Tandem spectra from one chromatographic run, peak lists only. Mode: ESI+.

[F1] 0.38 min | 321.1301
strong (>30%): 138.9380 140.9364 220.9390 222.9410 321.1310
medium (5-30%): 136.9396 236.9118 238.9074 238.9202

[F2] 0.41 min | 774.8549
strong (>30%): 578.8929 594.8754 774.8575
medium (5-30%): 234.9173 284.8003 300.9491 308.8527 316.9214 332.8962 382.7819 398.9201 414.9016 480.7665 480.9238 480.9388 496.8961 512.8758 578.7269 676.6934 676.8782
weak (<5%): 136.9425 218.9363 316.9027 398.9525

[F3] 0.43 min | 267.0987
strong (>30%): 94.9300
medium (5-30%): 69.0450

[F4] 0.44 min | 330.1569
strong (>30%): 330.1609
medium (5-30%): 91.0567 149.0199 295.2273 313.1385
weak (<5%): 88.1122 149.0318

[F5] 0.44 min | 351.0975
strong (>30%): 252.9215 351.0928
medium (5-30%): 112.8999 143.1573 253.1011

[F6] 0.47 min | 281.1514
strong (>30%): 98.9752 119.0459 160.0413 161.0213 161.0365 221.1144 239.1500
medium (5-30%): 100.9768 135.0855 158.9958 236.8821

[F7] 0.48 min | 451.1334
strong (>30%): 451.1336
weak (<5%): 352.8660 368.8610

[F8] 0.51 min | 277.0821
strong (>30%): 277.0791
medium (5-30%): 157.0515

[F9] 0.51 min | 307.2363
strong (>30%): 123.1210 174.0865 234.1439 234.1561 289.2148
medium (5-30%): 98.9749 144.0784 187.0332

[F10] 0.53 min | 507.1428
strong (>30%): 425.1362
medium (5-30%): 132.1398 273.1391

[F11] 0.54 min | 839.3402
strong (>30%): 453.1666
medium (5-30%): 425.1369 463.3632 464.3661 839.3378

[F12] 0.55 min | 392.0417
strong (>30%): 376.2572
medium (5-30%): 149.0191 376.2784

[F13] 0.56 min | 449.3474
strong (>30%): 449.3479
medium (5-30%): 74.0979 376.2614 432.2102
weak (<5%): 133.0649 298.1445 432.1759

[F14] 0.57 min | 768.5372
strong (>30%): 376.2593 393.2860
medium (5-30%): 751.5085 768.5360

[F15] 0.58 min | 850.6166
strong (>30%): 475.3638
medium (5-30%): 376.2584 474.2249 790.4391 790.4639

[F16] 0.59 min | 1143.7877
strong (>30%): 376.2595 393.2851 768.5345
medium (5-30%): 751.5095 1143.7874

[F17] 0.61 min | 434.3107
strong (>30%): 417.2192 434.3101
medium (5-30%): 59.0648 119.0880 120.0900 135.0823 137.0875
weak (<5%): 107.0846 121.0918 283.1517 399.2098 404.1577 416.2191 417.2482

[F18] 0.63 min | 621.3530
strong (>30%): 235.1814
medium (5-30%): 86.0973 621.3538

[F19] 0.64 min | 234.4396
strong (>30%): 86.0980 217.1063
medium (5-30%): 58.0676 84.0827 113.9549 145.1268 155.0728 173.0827 185.1180 217.1538

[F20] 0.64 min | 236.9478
strong (>30%): 86.0978 87.1020
medium (5-30%): 58.0698 88.1032

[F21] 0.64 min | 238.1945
strong (>30%): 86.0980 87.1037 88.1052

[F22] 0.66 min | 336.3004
strong (>30%): 235.1816
medium (5-30%): 86.0973 102.1282
weak (<5%): 336.3039

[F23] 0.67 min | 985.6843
strong (>30%): 235.1812 610.4308 985.6843

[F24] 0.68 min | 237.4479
strong (>30%): 86.0982 87.1013
medium (5-30%): 58.0681 88.1046
weak (<5%): 59.0716

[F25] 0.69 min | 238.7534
strong (>30%): 86.0975 87.1015 88.1056
medium (5-30%): 58.0694

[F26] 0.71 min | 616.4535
strong (>30%): 382.2682 557.1674 616.4626
medium (5-30%): 117.0934 235.1767 498.1530 557.1404 599.4274 599.4588

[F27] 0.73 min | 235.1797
strong (>30%): 86.0981 235.1807
medium (5-30%): 58.0687

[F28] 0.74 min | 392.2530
strong (>30%): 308.1994 392.2575
medium (5-30%): 207.1147 224.1416 271.9424 331.9960 333.1475 374.2404 376.2528
weak (<5%): 57.0720 149.0286 229.9363 271.9552 290.1881 308.2251 320.9118 374.2615

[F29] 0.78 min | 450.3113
strong (>30%): 320.9173 405.1432 433.1760 433.1936
medium (5-30%): 59.0642 105.0726 119.0862 135.0776 390.0533 392.2459 406.2362 409.0246 432.2908 432.8782 432.8970

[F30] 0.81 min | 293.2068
strong (>30%): 235.1785
medium (5-30%): 86.0969 293.2061

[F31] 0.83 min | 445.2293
strong (>30%): 445.2285
medium (5-30%): 59.0607 333.0892 428.3064
weak (<5%): 202.9626 202.9697 316.1857

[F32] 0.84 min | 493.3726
strong (>30%): 493.3757
medium (5-30%): 102.1281 433.1280
weak (<5%): 59.0640 88.1096 308.1993 376.2567 407.1002 433.0735 433.1085 433.1388 433.1653 434.1007 475.1017 476.2961

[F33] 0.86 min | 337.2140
strong (>30%): 236.1849 337.2140
medium (5-30%): 216.9489 235.1797 250.1976 276.9338 279.0983
weak (<5%): 86.0971 102.1266 103.1290 236.1386 254.1446 254.1564

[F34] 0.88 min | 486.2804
strong (>30%): 486.2827
medium (5-30%): 100.1131 365.8495
weak (<5%): 100.1075 321.8934 387.1654 387.1834

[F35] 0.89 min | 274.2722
strong (>30%): 167.9946 274.2721
medium (5-30%): 107.0555 212.2269 212.2393
weak (<5%): 135.0110

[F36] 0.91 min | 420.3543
strong (>30%): 420.3484
medium (5-30%): 88.1147

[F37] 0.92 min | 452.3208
strong (>30%): 119.0842 317.1891 435.1700 435.2885 452.3212
medium (5-30%): 173.0784 217.1189 271.9380 273.1649 329.8820

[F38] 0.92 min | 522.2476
strong (>30%): 505.2256
medium (5-30%): 105.0724 119.0478 265.1127 385.1680

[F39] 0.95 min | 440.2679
strong (>30%): 180.9797 198.9919 423.2384 440.2680
medium (5-30%): 57.0758 71.0891 113.1310 311.1183 423.2104 423.3440
weak (<5%): 117.0206

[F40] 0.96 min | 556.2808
strong (>30%): 511.2202 556.2805
medium (5-30%): 371.2346 393.1452 433.1592 433.1768 496.1939 511.2491
weak (<5%): 215.0483

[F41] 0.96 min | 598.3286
strong (>30%): 88.1135 393.1452
medium (5-30%): 511.2306

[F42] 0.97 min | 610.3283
strong (>30%): 511.2232 610.3215
medium (5-30%): 100.1107 235.1762 281.0425 393.1278
weak (<5%): 307.2632

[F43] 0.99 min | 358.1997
strong (>30%): 341.0932
medium (5-30%): 152.0578 229.0502 341.1142
weak (<5%): 149.0214

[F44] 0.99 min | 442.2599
strong (>30%): 442.2638
medium (5-30%): 100.1158
weak (<5%): 217.9311

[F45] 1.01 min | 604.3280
strong (>30%): 587.2122
medium (5-30%): 100.1144 119.0840 505.2214 509.1456 587.1721 587.1933
weak (<5%): 469.1047 509.1588

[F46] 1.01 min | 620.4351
strong (>30%): 620.4329
medium (5-30%): 277.2160 321.2533 603.2106 603.2311 603.4187
weak (<5%): 133.0928 177.1062

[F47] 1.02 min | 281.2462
strong (>30%): 149.0230 150.0255 151.0266 161.0358 206.0898 207.0929 221.0600 239.1463
medium (5-30%): 57.0706 98.9793 127.0861 137.0865 151.0392 159.0333 160.9953 169.1258 197.0911 198.1208 236.9345

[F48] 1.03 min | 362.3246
strong (>30%): 345.1710 362.3201
medium (5-30%): 119.0876 163.0746 164.0731 165.0858 241.9775 241.9893 242.9885 300.2891 302.0064 302.0456 302.1548 327.1857 345.2287
weak (<5%): 164.0851 240.9857

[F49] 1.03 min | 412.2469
strong (>30%): 100.1140 412.2433
medium (5-30%): 262.0449
weak (<5%): 83.0850

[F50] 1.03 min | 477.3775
strong (>30%): 477.3789
medium (5-30%): 102.1301 335.1220

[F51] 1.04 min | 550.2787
strong (>30%): 399.1812 550.2708
medium (5-30%): 119.0503 265.0952 533.2698

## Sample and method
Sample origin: Homo sapiens
This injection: material: subcutaneous adipose tissue; method: QTOF positive mode; treatment: one hour after acute exercise
Project: Metabolomics Workbench ST000777 - GNPS - Metabolic Adaptations to Chronic and Acute Exercise in Overweight Adults (ATX-Study) preliminary data
Repository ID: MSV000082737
